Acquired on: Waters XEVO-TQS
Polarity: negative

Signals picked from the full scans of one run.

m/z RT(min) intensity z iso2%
199.997 2.17 1.2e7 - -
199.549 2.17 1.2e7 - -
209.408 2.17 1.2e7 - -
199.805 2.17 1.2e7 - -
196.156 2.17 1.1e7 - -
160.944 2.17 1.1e7 - -
195.260 2.17 1.1e7 - -
161.008 2.17 1.0e7 - -
162.737 2.17 1.0e7 - -
199.357 2.17 9.9e6 - -
199.293 2.17 8.8e6 - -
160.880 2.17 8.7e6 - -
162.609 2.17 8.5e6 - -
198.205 2.17 7.7e6 - -
182.712 2.17 7.3e6 - -
200.125 2.17 7.1e6 - -
182.904 2.17 6.8e6 - -
183.096 2.17 6.7e6 - -
197.180 2.17 6.3e6 - -
182.584 2.17 6.1e6 - -
137.000 2.17 6.1e6 - -
196.220 2.17 5.5e6 - -
257.359 2.17 5.3e6 - -
164.978 2.17 4.6e6 - -
195.196 2.17 4.6e6 - -
153.774 2.17 4.5e6 - -
156.079 2.17 4.5e6 - -
201.854 2.17 4.4e6 - -
164.786 2.17 4.4e6 - -
155.887 2.17 4.4e6 - -
201.918 2.17 4.3e6 - -
200.189 2.17 4.2e6 - -
153.902 2.17 3.9e6 - -
201.662 2.17 3.6e6 - -
165.106 2.17 3.5e6 - -
155.823 2.17 3.5e6 - -
172.468 2.17 3.5e6 - -
163.185 2.17 3.4e6 - -
212.033 2.17 3.3e6 - -
201.278 2.17 3.2e6 - -
155.630 2.17 3.1e6 - -
137.128 2.17 3.0e6 - -
155.438 2.17 2.8e6 - -
137.192 2.17 2.8e6 - -
198.269 2.17 2.7e6 - -
136.552 2.17 2.7e6 - -
172.340 2.17 2.6e6 - -
153.646 2.17 2.5e6 - -
153.710 2.17 2.5e6 - -
155.951 2.17 2.4e6 - -
174.965 2.17 2.3e6 - -
258.191 2.17 2.2e6 - -
125.988 2.17 2.0e6 - -
168.435 2.17 1.3e6 - -
134.759 2.22 1.1e7 - -
135.015 2.22 1.1e7 - -
160.816 2.22 1.1e7 - -
162.801 2.22 1.0e7 - -
134.951 2.22 1.0e7 - -
162.545 2.22 1.0e7 - -
134.823 2.22 1.0e7 - -
134.695 2.22 9.9e6 - -
160.624 2.22 9.9e6 - -
162.865 2.22 9.8e6 - -
160.560 2.22 9.4e6 - -
160.752 2.22 9.3e6 - -
160.432 2.22 9.1e6 - -
162.929 2.22 8.9e6 - -
162.673 2.22 8.9e6 - -
162.993 2.22 8.7e6 - -
160.496 2.22 8.7e6 - -
162.481 2.22 8.5e6 - -
163.057 2.22 8.2e6 - -
135.079 2.22 7.8e6 - -
160.368 2.22 7.7e6 - -
134.631 2.22 7.3e6 - -
134.439 2.22 7.3e6 - -
134.887 2.22 7.2e6 - -
134.503 2.22 6.6e6 - -
162.353 2.22 6.5e6 - -
134.567 2.22 6.2e6 - -
135.207 2.22 5.9e6 - -
162.289 2.22 5.6e6 - -
136.872 2.22 5.3e6 - -
136.744 2.22 5.1e6 - -
136.808 2.22 5.1e6 - -
161.136 2.22 5.1e6 - -
163.121 2.22 4.8e6 - -
172.724 2.22 4.7e6 - -
201.790 2.22 4.3e6 - -
136.936 2.22 4.2e6 - -
136.616 2.22 4.2e6 - -
134.375 2.22 4.2e6 - -
184.952 2.22 4.1e6 - -
165.042 2.22 4.0e6 - -
137.064 2.22 3.8e6 - -
170.932 2.22 3.7e6 - -
185.144 2.22 3.6e6 - -
135.271 2.22 3.4e6 - -
153.966 2.22 3.3e6 - -
